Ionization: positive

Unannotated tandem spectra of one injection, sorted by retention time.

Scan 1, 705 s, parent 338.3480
299.315 , 21
298.320 , 53
191.185 , 20
149.138 , 10
139.119 , 15
138.072 , 14
135.125 , 11
125.104 , 12
123.118 , 15
121.107 , 36
114.096 , 11
111.087 , 17
109.105 , 17
107.093 , 45
105.070 , 16
100.077 , 29
97.107 , 39
97.068 , 25
95.089 , 100
93.072 , 61
91.058 , 30
86.113 , 14
83.089 , 50
83.080 , 28
83.051 , 15
81.075 , 36
79.059 , 23
69.073 , 18

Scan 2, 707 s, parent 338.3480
298.315 , 42
135.116 , 26
131.087 , 14
130.124 , 16
121.105 , 21
114.133 , 17
114.094 , 12
111.127 , 18
111.080 , 10
109.104 , 39
107.087 , 60
102.095 , 17
100.077 , 17
97.106 , 24
97.071 , 24
96.085 , 17
95.088 , 68
93.073 , 100
91.057 , 39
86.101 , 24
86.063 , 16
83.086 , 65
81.072 , 46
79.056 , 56
78.049 , 10
77.041 , 12
69.074 , 10
67.058 , 24

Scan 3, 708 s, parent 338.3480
298.319 , 27
240.788 , 14
240.277 , 13
163.897 , 14
149.141 , 14
139.113 , 12
137.132 , 19
135.125 , 28
125.102 , 25
121.104 , 43
114.097 , 45
111.086 , 23
109.101 , 18
108.092 , 14
107.091 , 36
97.104 , 50
97.069 , 18
95.086 , 12
93.074 , 79
91.057 , 38
86.062 , 13
83.089 , 66
81.074 , 100
79.059 , 14
77.043 , 13
69.075 , 15
69.064 , 16
55.060 , 14

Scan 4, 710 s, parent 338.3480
296.334 , 23
248.990 , 14
135.119 , 11
127.155 , 11
123.121 , 14
121.107 , 17
114.096 , 25
111.088 , 19
109.110 , 14
107.089 , 42
104.957 , 11
98.071 , 14
97.104 , 37
97.074 , 18
97.067 , 14
97.062 , 11
95.089 , 75
93.075 , 49
91.056 , 45
86.099 , 18
86.067 , 18
85.103 , 28
83.088 , 100
82.075 , 22
81.074 , 56
79.057 , 37
77.056 , 19
69.074 , 57

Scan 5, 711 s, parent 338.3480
322.213 , 12
139.142 , 21
139.127 , 28
135.123 , 15
125.098 , 13
121.105 , 25
121.092 , 16
111.121 , 20
111.083 , 12
109.103 , 28
107.091 , 29
105.071 , 14
100.081 , 18
98.110 , 12
97.105 , 86
97.067 , 26
96.111 , 15
95.088 , 40
93.075 , 100
91.056 , 36
86.100 , 19
85.108 , 27
83.090 , 78
81.076 , 57
79.058 , 18
77.042 , 15
69.074 , 19
67.070 , 17

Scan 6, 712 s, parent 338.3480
282.064 , 27
281.053 , 17
181.104 , 25
135.120 , 11
125.002 , 11
121.103 , 14
114.089 , 13
111.083 , 20
109.107 , 35
107.091 , 34
105.074 , 11
100.080 , 40
97.104 , 68
97.069 , 32
96.094 , 14
95.090 , 100
93.072 , 73
91.057 , 47
83.088 , 78
83.053 , 12
81.074 , 53
79.059 , 45
77.044 , 23
77.038 , 19
72.081 , 22
71.088 , 11
70.073 , 11
69.072 , 34

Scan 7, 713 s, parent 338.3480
323.234 , 11
296.345 , 12
281.070 , 12
266.020 , 11
170.156 , 16
151.157 , 11
149.138 , 25
135.120 , 29
121.104 , 39
114.093 , 23
112.096 , 12
111.120 , 13
111.081 , 21
109.106 , 16
107.090 , 38
100.076 , 47
97.105 , 43
97.066 , 17
95.089 , 32
94.072 , 14
93.074 , 77
91.056 , 20
84.091 , 15
83.089 , 100
81.071 , 35
79.057 , 35
77.043 , 14
69.073 , 14

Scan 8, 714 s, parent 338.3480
297.344 , 17
227.100 , 18
199.118 , 11
170.105 , 13
154.136 , 16
150.112 , 7
135.117 , 14
134.106 , 10
121.109 , 8
121.101 , 44
111.081 , 24
110.927 , 10
109.099 , 8
107.088 , 43
100.080 , 22
98.106 , 9
97.105 , 49
95.089 , 43
93.074 , 58
92.066 , 7
91.056 , 13
85.104 , 13
83.089 , 100
81.073 , 9
79.055 , 18
69.072 , 42
67.056 , 16
55.055 , 11

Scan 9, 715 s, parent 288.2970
288.296 , 100
271.293 , 6
270.289 , 16
250.967 , 11
248.987 , 6
244.280 , 6
242.247 , 5
230.100 , 19
226.255 , 7
215.028 , 5
205.017 , 5
180.029 , 7
179.003 , 16
166.100 , 7
158.952 , 33
156.970 , 7
147.119 , 5
145.109 , 6
137.971 , 23
134.095 , 13
115.059 , 6
111.118 , 7
106.090 , 97
102.095 , 20
95.096 , 5
88.079 , 93
85.104 , 20
70.071 , 28

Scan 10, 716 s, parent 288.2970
288.294 , 59
277.097 , 6
270.290 , 9
250.972 , 5
248.990 , 4
227.263 , 4
210.229 , 4
207.036 , 5
206.018 , 5
193.193 , 5
192.992 , 8
176.030 , 5
166.105 , 7
161.091 , 4
147.011 , 18
146.073 , 5
138.959 , 10
133.017 , 5
120.875 , 7
106.088 , 100
102.095 , 24
98.064 , 5
95.068 , 5
88.079 , 68
85.107 , 4
72.084 , 4
70.070 , 29
68.055 , 6

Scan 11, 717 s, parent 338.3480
278.893 , 9
184.210 , 9
153.134 , 18
142.083 , 9
141.048 , 9
135.120 , 35
114.095 , 10
112.114 , 11
111.117 , 11
111.081 , 27
110.109 , 11
109.110 , 16
107.093 , 19
105.070 , 10
100.080 , 12
97.107 , 75
96.095 , 10
95.089 , 81
93.070 , 100
91.057 , 11
86.061 , 10
85.111 , 10
83.089 , 41
81.073 , 25
79.056 , 29
77.046 , 10
69.073 , 33
67.058 , 16

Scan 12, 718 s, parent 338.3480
324.327 , 20
296.337 , 11
237.128 , 10
190.997 , 12
149.140 , 12
135.124 , 26
135.114 , 10
125.098 , 13
121.104 , 40
114.094 , 17
111.086 , 24
109.106 , 37
107.090 , 41
100.076 , 29
98.112 , 13
97.105 , 78
97.067 , 11
95.086 , 97
93.075 , 72
91.060 , 39
86.064 , 16
83.089 , 100
82.073 , 10
81.074 , 52
79.056 , 20
71.089 , 19
69.074 , 16
67.056 , 16

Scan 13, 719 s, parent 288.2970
288.297 , 54
271.973 , 7
270.298 , 8
270.281 , 11
252.963 , 7
244.268 , 10
238.979 , 6
217.088 , 8
207.034 , 7
175.081 , 26
169.895 , 10
151.123 , 6
151.079 , 6
136.049 , 6
107.092 , 29
107.063 , 16
106.090 , 100
103.957 , 11
102.095 , 35
95.092 , 6
90.077 , 7
89.081 , 6
88.080 , 95
81.074 , 7
80.047 , 6
74.065 , 6
70.069 , 55
57.071 , 7

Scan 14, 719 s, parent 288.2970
271.294 , 5
270.280 , 24
256.936 , 5
251.047 , 4
250.975 , 5
244.265 , 17
232.081 , 5
219.798 , 4
203.007 , 7
200.069 , 17
180.799 , 6
179.004 , 4
175.964 , 5
162.064 , 5
158.972 , 4
148.087 , 13
143.070 , 7
140.965 , 4
139.953 , 8
138.961 , 5
117.058 , 4
106.090 , 81
102.097 , 16
88.079 , 100
81.070 , 18
71.094 , 7
70.068 , 15
57.075 , 6

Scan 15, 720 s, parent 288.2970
288.294 , 78
271.287 , 4
270.297 , 30
252.962 , 8
250.976 , 35
248.986 , 9
241.251 , 5
205.017 , 4
192.982 , 9
178.967 , 4
175.086 , 5
151.127 , 5
150.084 , 4
109.069 , 4
107.089 , 9
106.090 , 75
102.096 , 31
96.084 , 6
95.088 , 7
89.080 , 9
88.078 , 100
86.110 , 10
79.052 , 10
71.087 , 4
71.076 , 4
70.068 , 40
62.006 , 5
58.080 , 5

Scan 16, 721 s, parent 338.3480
298.312 , 9
150.133 , 9
149.138 , 12
135.119 , 19
122.063 , 25
114.092 , 37
111.124 , 10
111.087 , 15
109.110 , 28
107.089 , 23
105.072 , 10
100.078 , 15
97.107 , 53
97.068 , 13
95.089 , 46
93.073 , 54
92.067 , 9
91.057 , 28
88.081 , 14
86.062 , 21
83.089 , 47
83.053 , 12
81.071 , 100
79.058 , 22
72.085 , 10
71.087 , 15
69.071 , 19
67.057 , 19

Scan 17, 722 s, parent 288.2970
288.299 , 90
271.303 , 7
270.271 , 4
252.954 , 5
249.026 , 10
248.993 , 7
196.986 , 4
190.129 , 4
179.017 , 4
178.959 , 5
176.194 , 4
168.982 , 5
159.073 , 4
158.072 , 6
151.026 , 4
148.159 , 5
138.958 , 4
130.993 , 5
111.119 , 6
106.139 , 7
106.089 , 59
102.096 , 28
88.079 , 100
86.065 , 4
84.052 , 8
71.072 , 5
70.069 , 30
57.071 , 9

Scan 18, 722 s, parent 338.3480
296.334 , 11
278.893 , 14
186.193 , 10
146.082 , 10
139.116 , 12
135.126 , 15
125.099 , 10
114.096 , 11
111.082 , 24
110.109 , 14
107.089 , 53
100.086 , 11
97.102 , 44
97.067 , 10
96.086 , 16
95.087 , 38
94.069 , 11
93.072 , 100
91.056 , 42
88.083 , 11
86.099 , 11
83.090 , 36
83.050 , 11
81.074 , 29
79.054 , 50
77.043 , 18
69.071 , 49
67.056 , 28

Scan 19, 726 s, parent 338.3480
266.029 , 17
164.155 , 11
161.100 , 34
149.136 , 23
139.104 , 21
136.127 , 14
121.104 , 23
118.081 , 10
114.102 , 14
111.085 , 29
109.106 , 32
107.087 , 28
100.081 , 11
97.105 , 64
97.070 , 22
95.098 , 12
95.087 , 45
93.070 , 51
91.058 , 40
86.102 , 20
86.063 , 24
83.089 , 100
82.073 , 17
81.073 , 55
79.058 , 17
77.042 , 12
69.073 , 13
67.060 , 23

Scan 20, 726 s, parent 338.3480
321.341 , 15
296.922 , 19
296.345 , 32
177.170 , 23
161.098 , 26
161.091 , 14
159.107 , 17
139.119 , 29
135.116 , 24
133.102 , 39
121.107 , 79
111.123 , 21
111.083 , 31
109.100 , 16
107.092 , 58
107.083 , 23
100.078 , 24
97.105 , 85
97.067 , 76
95.088 , 79
93.074 , 86
91.062 , 23
86.100 , 52
83.090 , 100
81.073 , 63
79.058 , 15
71.089 , 16
69.073 , 26

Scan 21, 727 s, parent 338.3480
250.006 , 12
169.110 , 15
161.099 , 13
147.119 , 11
147.085 , 12
139.113 , 11
135.127 , 12
125.104 , 15
114.095 , 22
109.102 , 54
107.091 , 36
105.074 , 16
100.080 , 35
98.072 , 12
97.105 , 79
95.088 , 86
93.073 , 55
91.056 , 29
86.064 , 13
86.057 , 11
83.088 , 100
83.052 , 37
81.072 , 74
79.060 , 41
79.052 , 12
70.078 , 23
69.071 , 81
67.056 , 23

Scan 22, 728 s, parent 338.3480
296.340 , 18
265.031 , 10
250.985 , 9
195.990 , 8
161.097 , 18
149.136 , 14
135.119 , 10
121.104 , 22
109.104 , 31
107.088 , 35
98.110 , 10
98.073 , 18
97.105 , 48
97.068 , 58
97.060 , 16
95.087 , 51
95.048 , 8
93.073 , 56
91.060 , 11
86.064 , 34
84.087 , 28
83.088 , 46
82.081 , 17
81.073 , 100
79.057 , 41
77.038 , 12
69.073 , 59
67.056 , 23

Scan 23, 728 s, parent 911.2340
911.229 , 100
358.065 , 1
357.075 , 1
344.026 , 1
343.029 , 1
343.011 , 2
342.027 , 1
341.023 , 1
327.970 , 1
284.056 , 1
283.056 , 1
282.058 , 2
281.056 , 1
268.988 , 1
268.009 , 1
266.997 , 1
222.091 , 1
221.092 , 1
207.040 , 1
147.071 , 1

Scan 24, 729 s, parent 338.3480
283.046 , 12
281.041 , 10
249.997 , 10
149.136 , 10
135.120 , 21
123.123 , 11
122.104 , 26
121.103 , 56
111.086 , 33
109.106 , 37
107.088 , 97
105.081 , 14
100.088 , 13
97.108 , 13
97.066 , 22
95.088 , 62
93.073 , 49
91.056 , 40
86.098 , 10
86.061 , 21
83.087 , 100
83.054 , 14
81.074 , 32
79.058 , 28
77.040 , 14
71.090 , 14
69.073 , 18
67.058 , 13

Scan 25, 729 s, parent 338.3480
284.173 , 7
266.029 , 14
265.056 , 9
199.913 , 35
169.102 , 9
153.130 , 10
150.140 , 7
137.137 , 8
135.126 , 9
135.112 , 34
128.109 , 10
125.100 , 12
121.101 , 27
109.101 , 9
107.089 , 39
97.106 , 47
97.089 , 7
97.070 , 26
95.089 , 42
93.074 , 66
86.064 , 16
85.105 , 9
83.088 , 100
80.060 , 11
79.059 , 33
69.074 , 28
67.057 , 14
55.056 , 7

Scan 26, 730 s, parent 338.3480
173.029 , 11
135.120 , 15
130.074 , 13
125.099 , 19
123.120 , 22
121.107 , 25
114.114 , 16
114.092 , 30
111.084 , 22
109.107 , 24
107.084 , 67
100.078 , 16
97.103 , 42
97.067 , 38
95.090 , 98
94.077 , 11
93.073 , 66
91.059 , 54
86.100 , 24
86.065 , 15
85.105 , 21
83.090 , 100
83.053 , 15
81.070 , 43
79.056 , 16
77.040 , 29
69.073 , 35
67.056 , 25

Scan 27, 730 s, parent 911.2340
911.229 , 100
356.065 , 1
355.066 , 1
345.027 , 1
344.021 , 1
343.020 , 2
342.027 , 1
341.023 , 1
283.059 , 1
282.061 , 1
281.062 , 1
268.996 , 1
223.091 , 1
222.095 , 1
221.091 , 1
207.039 , 1
73.050 , 1

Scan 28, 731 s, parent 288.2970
288.295 , 59
273.124 , 5
270.271 , 25
245.266 , 5
244.262 , 5
229.105 , 6
222.941 , 4
205.115 , 4
202.076 , 4
193.011 , 4
157.965 , 9
151.007 , 4
140.038 , 7
124.089 , 4
106.087 , 56
106.026 , 5
104.074 , 5
103.102 , 4
91.062 , 6
90.086 , 5
88.080 , 100
85.100 , 5
79.059 , 8
72.084 , 5
71.089 , 4
71.064 , 6
70.068 , 52
57.077 , 7

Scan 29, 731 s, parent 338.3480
296.302 , 11
281.060 , 11
266.285 , 10
153.137 , 15
135.119 , 10
123.121 , 20
121.105 , 39
111.082 , 21
109.102 , 18
107.098 , 11
107.091 , 40
105.075 , 10
100.078 , 22
97.106 , 84
97.067 , 24
95.089 , 100
93.074 , 61
91.061 , 15
86.098 , 11
86.067 , 18
85.105 , 17
83.089 , 49
83.053 , 21
81.073 , 49
79.058 , 77
77.039 , 23
71.088 , 14
67.060 , 24

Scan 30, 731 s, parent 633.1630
633.160 , 100
556.708 , 1
533.723 , 1
283.067 , 1
75.050 , 1

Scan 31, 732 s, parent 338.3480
299.102 , 15
296.332 , 14
281.056 , 35
278.906 , 32
248.998 , 22
184.167 , 13
135.119 , 17
125.095 , 20
121.105 , 58
119.089 , 34
114.094 , 18
111.113 , 13
111.086 , 37
109.104 , 23
107.088 , 85
100.080 , 23
97.105 , 80
97.068 , 50
95.091 , 77
93.073 , 72
92.062 , 15
91.053 , 43
86.065 , 18
83.089 , 100
81.073 , 57
69.073 , 42
67.053 , 21
55.060 , 21

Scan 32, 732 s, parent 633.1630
633.238 , 1
633.161 , 100

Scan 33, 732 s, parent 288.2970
288.298 , 51
271.304 , 6
270.289 , 10
252.957 , 5
250.974 , 30
249.985 , 6
249.028 , 14
248.998 , 20
242.247 , 4
226.258 , 5
222.942 , 9
205.112 , 10
205.024 , 12
194.964 , 7
189.988 , 4
178.997 , 8
178.971 , 14
133.017 , 6
128.071 , 4
107.091 , 4
106.089 , 80
106.055 , 6
102.096 , 7
88.079 , 100
86.105 , 4
85.102 , 5
83.085 , 4
70.069 , 46

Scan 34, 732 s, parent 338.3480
296.333 , 14
281.068 , 12
266.027 , 10
265.033 , 15
250.967 , 17
247.244 , 13
223.217 , 11
208.036 , 12
149.133 , 10
135.120 , 28
121.107 , 31
119.085 , 18
114.094 , 18
109.105 , 13
97.106 , 44
97.072 , 37
95.087 , 56
94.076 , 14
93.073 , 50
91.057 , 14
86.100 , 18
84.091 , 19
83.089 , 100
83.053 , 13
79.058 , 41
71.088 , 29
69.073 , 37
67.060 , 14

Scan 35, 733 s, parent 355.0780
269.984 , 10
269.008 , 9
268.982 , 14
268.006 , 33
267.002 , 68
256.920 , 8
255.930 , 5
254.952 , 6
254.931 , 18
253.956 , 11
252.948 , 52
251.992 , 7
251.971 , 12
250.974 , 100
206.996 , 11
174.970 , 7
171.972 , 6
141.029 , 8
139.092 , 8
116.063 , 9
113.083 , 15
101.062 , 6
99.069 , 35
97.058 , 10
93.076 , 6
88.025 , 14
73.050 , 68
61.013 , 20

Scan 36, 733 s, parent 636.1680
636.159 , 57
635.230 , 1
635.159 , 100

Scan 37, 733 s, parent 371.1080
285.016 , 5
283.052 , 3
282.057 , 4
281.058 , 18
270.974 , 4
269.986 , 5
268.989 , 33
268.006 , 20
267.006 , 100
266.028 , 4
265.026 , 25
254.928 , 4
253.958 , 5
252.957 , 39
251.973 , 17
250.974 , 92
249.996 , 4
248.994 , 22
222.942 , 9
207.037 , 5
207.000 , 3
191.007 , 3
151.028 , 5
149.047 , 8
147.068 , 5
133.017 , 9
74.051 , 4
73.050 , 60

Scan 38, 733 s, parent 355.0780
341.021 , 5
324.991 , 20
323.017 , 5
269.991 , 5
269.014 , 8
268.985 , 23
268.007 , 19
267.006 , 76
263.018 , 14
254.931 , 10
253.955 , 7
252.954 , 42
251.975 , 34
250.975 , 100
222.938 , 40
210.187 , 11
206.999 , 13
205.017 , 8
129.076 , 5
101.045 , 5
99.068 , 10
97.050 , 11
88.023 , 7
85.053 , 7
84.078 , 6
81.072 , 7
74.053 , 12
73.050 , 88

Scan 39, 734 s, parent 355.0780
324.998 , 7
285.014 , 5
270.967 , 3
268.996 , 27
268.979 , 11
268.007 , 18
267.107 , 3
267.006 , 83
255.033 , 3
254.943 , 6
253.952 , 5
252.983 , 5
252.971 , 12
252.955 , 24
251.976 , 26
250.972 , 97
225.010 , 3
224.928 , 4
222.942 , 8
206.999 , 5
192.973 , 4
178.972 , 3
113.081 , 6
109.053 , 3
99.067 , 6
95.091 , 3
74.053 , 21
73.050 , 100

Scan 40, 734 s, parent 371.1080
285.014 , 5
283.056 , 3
282.059 , 5
281.056 , 21
270.981 , 2
269.988 , 5
268.990 , 33
268.004 , 21
267.005 , 98
266.024 , 4
265.025 , 25
254.937 , 7
253.955 , 7
252.956 , 41
251.975 , 16
250.973 , 100
249.995 , 4
248.994 , 22
222.942 , 9
207.036 , 8
207.000 , 2
191.005 , 4
151.027 , 3
149.048 , 9
147.068 , 4
133.017 , 10
74.050 , 5
73.050 , 65

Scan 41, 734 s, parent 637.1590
637.159 , 100
635.151 , 1
579.403 , 1

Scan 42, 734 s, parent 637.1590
637.157 , 61
636.247 , 1
636.159 , 100

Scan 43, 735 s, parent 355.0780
325.996 , 4
325.003 , 8
285.016 , 5
270.963 , 18
269.000 , 7
268.981 , 13
268.008 , 12
267.005 , 82
258.919 , 10
256.919 , 14
254.944 , 7
253.957 , 7
252.958 , 56
251.973 , 6
250.973 , 84
241.986 , 4
240.941 , 4
223.946 , 5
222.942 , 8
192.983 , 5
178.973 , 6
113.084 , 6
101.038 , 8
99.067 , 15
99.046 , 6
74.050 , 11
74.040 , 5
73.050 , 100

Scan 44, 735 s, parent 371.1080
285.017 , 3
282.058 , 5
281.057 , 22
269.984 , 4
268.990 , 28
268.005 , 19
267.006 , 100
266.025 , 6
265.025 , 19
254.955 , 3
254.928 , 3
253.955 , 5
252.956 , 33
251.974 , 14
250.974 , 88
249.993 , 5
248.995 , 20
230.252 , 2
222.941 , 8
207.036 , 5
207.003 , 3
191.005 , 2
151.028 , 4
149.050 , 9
147.071 , 3
133.016 , 11
74.050 , 4
73.050 , 62

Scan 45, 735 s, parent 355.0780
326.980 , 7
324.989 , 13
285.016 , 8
269.011 , 30
268.988 , 79
268.000 , 14
267.006 , 82
262.168 , 10
256.955 , 9
254.931 , 6
253.952 , 7
252.959 , 57
251.974 , 23
250.974 , 100
222.948 , 8
222.927 , 11
209.041 , 7
151.862 , 6
137.084 , 6
113.083 , 14
101.046 , 6
97.050 , 22
93.072 , 7
88.025 , 15
85.050 , 8
75.031 , 6
74.052 , 10
73.050 , 70

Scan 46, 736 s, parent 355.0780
325.981 , 8
324.990 , 21
269.015 , 8
268.990 , 92
268.009 , 26
267.005 , 100
254.934 , 18
254.294 , 8
253.958 , 17
252.953 , 30
251.980 , 11
250.974 , 93
222.943 , 31
206.995 , 20
128.080 , 9
113.080 , 25
111.066 , 8
109.050 , 10
102.045 , 8
101.046 , 8
99.067 , 25
98.053 , 14
97.049 , 13
95.089 , 18
88.024 , 11
75.028 , 9
73.051 , 100
61.013 , 26

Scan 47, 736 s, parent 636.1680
636.159 , 100
634.155 , 1

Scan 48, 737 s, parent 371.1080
285.022 , 5
282.058 , 8
281.055 , 12
270.964 , 2
269.987 , 7
268.985 , 32
268.005 , 28
267.006 , 100
266.027 , 5
265.027 , 17
254.928 , 3
253.948 , 5
252.956 , 32
251.975 , 13
250.973 , 90
249.991 , 3
248.993 , 21
230.255 , 8
222.943 , 9
207.038 , 6
207.005 , 3
151.030 , 5
150.051 , 3
149.047 , 7
147.070 , 4
133.017 , 9
74.049 , 3
73.050 , 64

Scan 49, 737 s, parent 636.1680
636.159 , 100
592.384 , 1

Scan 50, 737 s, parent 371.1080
285.013 , 5
282.057 , 9
281.059 , 24
269.995 , 6
269.004 , 23
268.984 , 17
268.005 , 21
267.006 , 100
266.026 , 5
265.027 , 13
255.930 , 2
254.929 , 3
253.953 , 5
252.955 , 32
251.973 , 23
250.973 , 85
249.996 , 8
248.993 , 27
230.257 , 7
222.940 , 6
207.036 , 11
185.163 , 2
151.031 , 5
149.049 , 8
147.070 , 8
133.016 , 19
74.048 , 3
73.050 , 58

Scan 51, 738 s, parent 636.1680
636.159 , 100
634.183 , 1
109.104 , 1
